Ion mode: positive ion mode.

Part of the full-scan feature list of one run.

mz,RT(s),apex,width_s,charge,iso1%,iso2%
102.093,752,1.2e1,5,-,-,-
110.523,752,4.1e0,4,-,-,-
101.015,753,1.1e1,5,-,-,-
153.961,753,6.3e0,3,-,-,-
474.346,753,5.1e0,5,-,-,-
110.527,753,3.5e0,9,-,-,-
138.982,754,9.3e0,3,-,-,-
523.351,754,9.1e0,3,-,-,-
158.006,754,7.5e0,4,-,-,-
186.982,755,3.2e1,7,-,-,-
201.013,755,1.1e1,8,-,-,-
241.885,755,2.1e1,11,-,-,-
101.073,755,1.5e1,4,-,-,-
154.965,755,1.2e1,7,-,-,-
128.028,755,5.1e0,4,-,-,-
103.958,755,5.1e0,3,-,-,-
111.523,756,3.8e1,61,-,-,-
153.124,756,3.0e0,5,-,-,-
101.010,757,7.1e0,14,-,-,-
102.132,757,6.1e0,3,-,-,-
468.395,757,1.5e1,2,-,-,-
128.958,757,1.5e1,6,-,-,-
140.955,757,1.3e1,10,-,-,-
110.021,758,3.3e1,26,-,-,-
137.968,758,1.2e1,8,-,-,-
205.085,758,5.1e0,4,-,-,-
102.514,758,4.5e0,8,-,-,-
180.994,758,4.1e0,6,-,-,-
110.527,758,3.5e0,9,-,-,-
149.027,759,2.6e1,17,-,-,-
100.961,759,9.1e0,7,-,-,-
142.962,759,7.2e0,3,-,-,-
116.975,759,3.0e0,8,-,-,-
518.380,759,3.0e0,3,-,-,-
113.969,760,3.0e1,11,-,-,-
130.967,760,1.0e1,8,-,-,-
340.359,760,3.2e1,15,-,-,-
429.323,760,2.8e1,5,-,-,-
102.099,760,9.1e0,5,-,-,-
108.022,761,3.0e0,5,-,-,-
243.891,762,2.4e1,2,-,-,-
452.394,762,9.1e0,6,-,-,-
111.983,762,1.1e1,2,-,-,-
618.592,762,4.1e0,3,-,-,-
107.077,762,4.1e0,7,-,-,-
113.021,763,2.2e1,3,-,-,-
256.912,764,1.3e1,5,-,-,-
102.127,764,6.1e0,8,-,-,-
182.972,764,3.4e1,11,-,-,-
429.316,764,2.3e1,4,-,-,-
313.908,764,8.9e0,4,-,-,-
163.988,764,7.1e0,4,-,-,-
108.970,764,4.1e0,3,-,-,-
600.441,764,3.0e0,2,-,-,-
159.978,765,1.1e1,4,-,-,-
256.921,765,9.1e0,8,-,-,-
149.956,765,6.1e0,3,-,-,-
146.985,765,6.1e0,4,-,-,-
492.275,765,3.0e0,3,-,-,-
337.275,766,4.1e1,5,-,-,-
101.069,766,1.5e1,3,-,-,-
102.096,766,8.1e0,3,-,-,-
153.129,766,3.0e0,5,-,-,-
110.969,766,5.1e0,4,-,-,-
339.167,766,5.1e0,6,-,-,-
424.362,767,1.1e1,4,-,-,-
408.349,767,9.1e0,4,-,-,-
243.890,768,2.6e1,4,-,-,-
468.384,768,1.2e1,3,-,-,-
509.290,769,2.0e1,4,-,-,-
140.996,769,2.8e1,2,-,-,-
137.965,769,1.1e1,6,-,-,-
117.962,769,1.1e1,4,-,-,-
114.015,769,6.1e0,4,-,-,-
241.886,770,2.7e1,4,-,-,-
128.952,770,9.1e0,3,-,-,-
188.989,770,6.0e0,3,-,-,-
147.957,770,5.8e0,3,-,-,-
165.991,770,1.7e1,12,-,-,-
111.908,770,3.0e0,5,-,-,-
158.964,771,2.4e1,11,-,-,-
451.365,771,5.1e0,4,-,-,-
337.279,772,3.3e1,8,-,-,-
110.021,772,3.2e1,29,-,-,-
101.069,772,1.0e1,6,-,-,-
142.997,772,1.0e1,3,-,-,-
391.285,772,3.0e0,4,-,-,-
429.332,772,2.7e1,3,-,-,-
363.314,772,1.5e1,7,-,-,-
385.290,772,1.4e1,6,-,-,-
149.022,772,8.1e0,3,-,-,-
113.969,773,2.9e1,7,-,-,-
178.997,773,8.7e0,9,-,-,-
146.970,773,3.0e0,4,-,-,-
117.966,773,1.0e1,7,-,-,-
195.995,773,6.6e0,4,-,-,-
111.776,773,4.5e0,5,-,-,-
141.002,774,2.4e1,5,-,-,-
101.015,774,9.7e0,5,-,-,-
101.075,774,1.3e1,3,-,-,-
124.961,774,8.1e0,7,-,-,-
115.966,775,3.3e1,20,-,-,-
341.920,775,3.2e0,4,-,-,-
113.017,775,2.5e1,16,-,-,-
102.029,775,3.0e0,6,-,-,-
314.904,775,3.0e0,3,-,-,-
391.819,776,4.1e0,5,-,-,-
110.520,776,4.1e0,6,-,-,-
140.471,776,4.1e0,3,-,-,-
295.893,776,4.1e0,5,-,-,-
144.989,776,1.5e1,7,-,-,-
201.005,776,1.4e1,3,-,-,-
282.921,776,6.1e0,4,-,-,-
109.974,776,3.0e0,3,-,-,-
137.965,777,1.3e1,5,-,-,-
130.967,777,1.0e1,7,-,-,-
140.471,777,4.1e0,3,-,-,-
161.975,777,3.0e0,4,-,-,-
125.974,777,1.2e1,9,-,-,-
113.965,778,2.8e1,14,-,-,-
117.965,778,9.1e0,3,-,-,-
100.014,778,1.7e1,18,-,-,-
138.978,778,1.6e1,7,-,-,-
114.020,778,6.1e0,6,-,-,-
340.366,779,2.4e1,7,-,-,-
111.805,779,3.0e0,5,-,-,-
429.327,779,1.1e1,5,-,-,-
149.025,779,1.0e1,5,-,-,-
182.971,780,3.7e1,6,-,-,-
145.964,780,1.6e1,5,-,-,-
183.964,780,9.1e0,4,-,-,-
140.997,780,3.4e1,5,-,-,-
385.296,780,1.4e1,4,-,-,-
153.963,780,9.1e0,4,-,-,-
101.006,780,6.9e0,4,-,-,-
154.975,781,2.2e1,4,-,-,-
128.952,781,1.3e1,7,-,-,-
438.374,781,4.1e0,3,-,-,-
337.284,781,4.2e1,4,-,-,-
284.912,781,1.2e1,6,-,-,-
156.990,781,1.1e1,7,-,-,-
126.971,781,5.1e0,5,-,-,-
102.031,781,5.1e0,2,-,-,-
117.962,782,1.3e1,9,-,-,-
610.635,782,4.1e0,4,-,-,-
565.248,782,3.0e0,4,-,-,-
142.993,783,1.8e1,6,-,-,-
272.892,783,4.1e0,5,-,-,-
140.961,783,1.7e1,7,-,-,-
144.987,784,9.1e0,3,-,-,-
100.955,784,6.1e0,2,-,-,-
110.522,784,3.0e0,4,-,-,-
101.014,784,6.9e0,3,-,-,-
110.977,784,6.6e0,4,-,-,-
158.966,785,2.0e1,5,-,-,-
149.029,785,6.1e0,6,-,-,-
160.984,785,4.1e0,6,-,-,-
145.960,786,1.8e1,9,-,-,-
408.354,786,8.1e0,3,-,-,-
201.008,786,7.1e0,5,-,-,-
183.966,786,7.1e0,3,-,-,-
241.894,787,2.2e1,4,-,-,-
130.964,787,7.1e0,6,-,-,-
101.069,787,1.3e1,5,-,-,-
140.999,788,3.1e1,5,-,-,-
223.995,788,1.9e1,6,-,-,-
169.990,788,7.1e0,5,-,-,-
141.960,788,4.0e1,7,-,-,-
186.985,788,2.9e1,5,-,-,-
111.982,788,7.1e0,4,-,-,-
566.583,788,4.1e0,4,-,-,-
141.984,789,3.7e1,3,-,-,-
213.891,789,7.1e0,4,-,-,-
185.990,789,6.3e0,7,-,-,-
138.993,789,6.5e0,4,-,-,-
417.244,790,1.2e1,4,-,-,-
256.913,790,9.6e0,6,-,-,-
176.967,790,4.1e0,5,-,-,-
180.974,790,4.1e0,5,-,-,-
160.973,790,3.0e0,4,-,-,-
101.074,791,2.2e1,3,-,-,-
159.961,791,4.1e0,6,-,-,-
158.967,791,2.1e1,3,-,-,-
101.511,791,1.3e1,8,-,-,-
114.018,791,1.0e1,3,-,-,-
101.012,791,7.1e0,4,-,-,-
137.964,792,8.2e0,5,-,-,-
337.280,792,2.8e1,10,-,-,-
241.886,792,2.3e1,5,-,-,-
463.415,792,3.0e0,4,-,-,-
125.971,793,1.1e1,7,-,-,-
146.981,793,9.1e0,4,-,-,-
109.517,793,5.1e0,4,-,-,-
215.899,793,4.1e0,3,-,-,-
223.997,794,2.2e1,3,-,-,-
245.885,794,1.4e1,5,-,-,-
111.445,794,6.1e0,3,-,-,-
188.984,794,4.1e0,6,-,-,-
154.972,795,1.7e1,4,-,-,-
111.694,795,4.1e0,4,-,-,-
